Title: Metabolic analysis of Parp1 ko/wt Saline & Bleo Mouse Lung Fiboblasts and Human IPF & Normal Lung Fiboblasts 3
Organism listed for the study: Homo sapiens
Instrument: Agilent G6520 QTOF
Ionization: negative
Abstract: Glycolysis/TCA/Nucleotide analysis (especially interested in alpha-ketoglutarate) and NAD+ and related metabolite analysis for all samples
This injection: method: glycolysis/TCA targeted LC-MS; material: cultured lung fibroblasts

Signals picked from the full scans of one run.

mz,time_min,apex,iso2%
329.920,25.96,6.5e2,-
192.957,25.98,5.8e2,-
214.915,26.01,6.3e2,-
234.922,26.03,1.3e3,-
332.918,26.03,9.2e2,-
116.968,26.03,8.7e2,-
1008.004,26.05,7.1e2,-
276.932,26.06,8.4e2,-
313.910,26.06,7.2e2,-
856.984,26.06,6.6e2,-
581.956,26.08,6.8e2,-
332.913,26.10,1.3e3,-
155.946,26.11,1.4e3,-
208.072,26.13,7.4e2,-
263.052,26.13,7.0e2,-
978.979,26.15,7.2e2,-
364.887,26.15,6.1e2,-
256.236,26.16,8.0e2,-
285.044,26.16,6.3e2,-
856.980,26.18,6.2e2,-
209.934,26.20,1.2e3,-
134.893,26.21,6.9e2,-
223.020,26.21,6.1e2,-
882.023,26.25,7.7e2,-
246.890,26.25,7.0e2,-
487.284,26.25,6.7e2,-
263.048,26.26,7.9e2,-
337.897,26.26,6.7e2,-
313.906,26.28,7.9e2,-
212.925,26.28,5.8e2,-
285.096,26.30,1.2e3,-
314.904,26.31,9.6e2,-
191.017,26.31,7.7e2,-
331.918,26.35,7.6e2,-
285.049,26.36,5.9e2,-
156.945,26.38,1.1e3,-
314.907,26.40,8.8e2,-
119.135,26.41,1.5e3,-
984.004,26.41,1.3e3,-
581.950,26.41,6.6e2,-
209.065,26.41,6.5e2,-
246.888,26.45,6.5e2,-
143.106,26.45,5.8e2,-
856.973,26.46,7.0e2,-
257.818,26.46,6.5e2,-
256.237,26.48,9.2e2,-
299.003,26.50,7.6e2,-
197.807,26.50,7.6e2,-
978.967,26.51,6.0e2,-
173.077,26.56,6.2e2,-
249.039,26.60,1.5e3,-
176.983,26.60,5.9e2,-
292.890,26.63,1.1e3,-
1034.999,26.66,5.9e2,-
256.233,26.68,7.4e2,-
285.044,26.68,5.8e2,-
263.049,26.70,8.3e2,-
292.889,26.71,1.3e3,-
186.972,26.71,7.5e2,-
197.807,26.78,7.0e2,-
433.292,26.80,6.9e2,-
171.138,26.80,6.5e2,-
288.908,26.81,7.3e2,-
248.968,26.83,7.1e2,-
285.096,26.86,1.3e3,-
116.967,26.86,9.2e2,-
173.077,26.86,5.9e2,-
156.944,26.88,1.0e3,-
982.293,26.88,9.4e2,-
909.052,26.88,9.0e2,-
299.004,26.88,8.2e2,-
343.071,26.90,1.4e3,-
1063.021,26.90,9.5e2,-
248.039,26.90,7.1e2,-
978.977,26.91,7.7e2,-
988.996,26.91,7.7e2,-
1080.000,26.91,7.0e2,-
470.258,26.95,7.3e2,-
195.810,26.96,7.7e2,-
503.274,26.96,6.0e2,-
1120.338,27.00,7.1e2,-
1162.459,27.01,9.7e2,-
284.266,27.01,7.9e2,-
995.307,27.01,7.4e2,-
513.291,27.01,6.6e2,-
444.241,27.01,6.2e2,-
1084.062,27.03,1.1e3,-
940.011,27.03,9.6e2,-
1010.024,27.03,8.8e2,-
1035.001,27.03,8.5e2,-
1105.884,27.05,1.3e3,-
209.932,27.05,6.8e2,-
121.033,27.06,8.4e2,-
193.053,27.08,1.3e3,-
489.278,27.08,9.0e2,-
1177.232,27.08,8.1e2,-
297.242,27.08,8.0e2,-
171.103,27.08,7.4e2,-
177.037,27.08,6.5e2,-
174.057,27.08,6.2e2,-
